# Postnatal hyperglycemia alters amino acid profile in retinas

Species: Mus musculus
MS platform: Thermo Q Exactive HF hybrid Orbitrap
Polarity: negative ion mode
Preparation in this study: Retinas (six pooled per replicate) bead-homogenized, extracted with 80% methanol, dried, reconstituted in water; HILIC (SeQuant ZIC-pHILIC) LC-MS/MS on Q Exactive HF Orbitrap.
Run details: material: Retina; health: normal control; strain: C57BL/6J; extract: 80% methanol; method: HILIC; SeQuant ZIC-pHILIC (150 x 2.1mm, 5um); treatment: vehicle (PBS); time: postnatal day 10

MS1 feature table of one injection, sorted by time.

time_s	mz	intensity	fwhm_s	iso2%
450	294.094	3.2e4	16	-
450	533.185	3.2e4	10	-
450	239.987	2.5e4	13	-
450	555.167	1.7e4	12	-
452	386.120	1.0e5	19	-
452	213.012	5.8e4	16	-
452	150.016	5.7e4	22	-
452	176.055	3.9e4	17	-
452	348.091	3.4e4	24	-
452	128.007	3.2e4	12	-
454	111.019	1.5e5	20	-
454	331.066	1.5e4	16	-
456	202.108	1.4e5	19	-
456	204.087	8.2e4	16	-
456	266.995	8.1e4	12	-
456	89.008	4.3e4	15	-
456	94.963	3.4e4	17	-
456	418.098	2.9e4	16	-
456	135.002	2.1e4	12	-
456	190.073	2.1e4	19	-
456	760.253	2.0e4	15	-
456	91.005	1.5e4	15	-
456	307.105	1.5e4	17	-
456	222.857	1.5e4	15	-
458	268.071	1.5e5	19	-
458	470.189	1.4e5	16	-
458	160.097	9.6e4	17	-
458	158.118	9.6e4	17	-
458	128.061	6.6e4	12	-
458	492.171	3.8e4	17	-
458	738.271	3.6e4	12	-
458	220.118	3.2e4	14	-
458	136.027	2.6e4	17	-
458	257.078	1.9e4	7	-
458	281.089	1.8e4	16	-
459	302.000	9.0e4	11	-
459	149.044	4.7e4	10	-
459	128.007	3.4e4	10	-
459	129.031	2.1e4	16	-
459	825.218	1.8e4	16	-
461	137.023	9.4e4	17	-
461	89.038	4.3e4	7	-
461	93.018	4.1e4	16	-
461	267.149	2.6e4	10	-
461	803.237	2.6e4	15	-
461	478.161	2.0e4	25	-
462	145.051	1.4e5	6	-
462	557.136	1.1e5	18	-
462	163.062	8.8e4	13	-
462	131.035	8.4e4	7	-
462	133.051	6.4e4	10	-
462	159.067	4.9e4	6	-
462	157.051	4.6e4	7	-
462	171.067	4.3e4	4	-
462	266.992	3.6e4	28	-
462	116.927	3.3e4	11	-
462	216.088	3.1e4	9	-
462	118.917	2.7e4	11	-
462	189.077	2.7e4	6	-
462	187.061	1.8e4	7	-
464	280.086	6.4e4	14	-
464	135.058	2.4e4	21	-
464	847.199	1.6e4	14	-
465	351.056	1.3e5	24	-
465	253.050	8.1e4	14	-
465	89.038	3.9e4	31	-
465	579.119	2.4e4	14	-
466	329.048	6.3e4	25	-
466	388.136	4.7e4	17	-
466	455.153	3.8e4	10	-
466	94.996	3.6e4	15	-
466	334.027	2.9e4	11	-
466	395.020	1.8e4	13	-
468	384.152	5.8e4	13	-
468	130.113	2.6e4	20	-
468	394.986	2.2e4	13	-
469	96.976	9.8e4	125	-
469	89.008	3.2e4	17	-
469	149.046	2.9e4	13	-
469	406.134	2.7e4	11	-
469	171.067	2.4e4	13	-
469	412.111	2.0e4	13	-
470	130.059	2.4e4	8	-
470	414.127	2.0e4	18	-
472	169.097	8.4e4	30	-
472	182.012	2.7e4	16	-
472	361.037	1.7e4	14	-
472	130.060	1.6e4	10	-
473	136.100	3.3e4	16	-
473	206.837	3.0e4	12	-
473	159.067	2.4e4	12	-
473	220.028	2.0e4	19	-
473	175.061	1.5e4	6	-
475	192.033	1.1e5	16	-
475	217.835	1.0e5	15	-
475	316.739	7.8e4	14	-
475	188.904	5.7e4	15	-
475	318.737	4.0e4	14	-
475	199.071	2.2e4	15	-
475	493.145	1.8e4	15	-
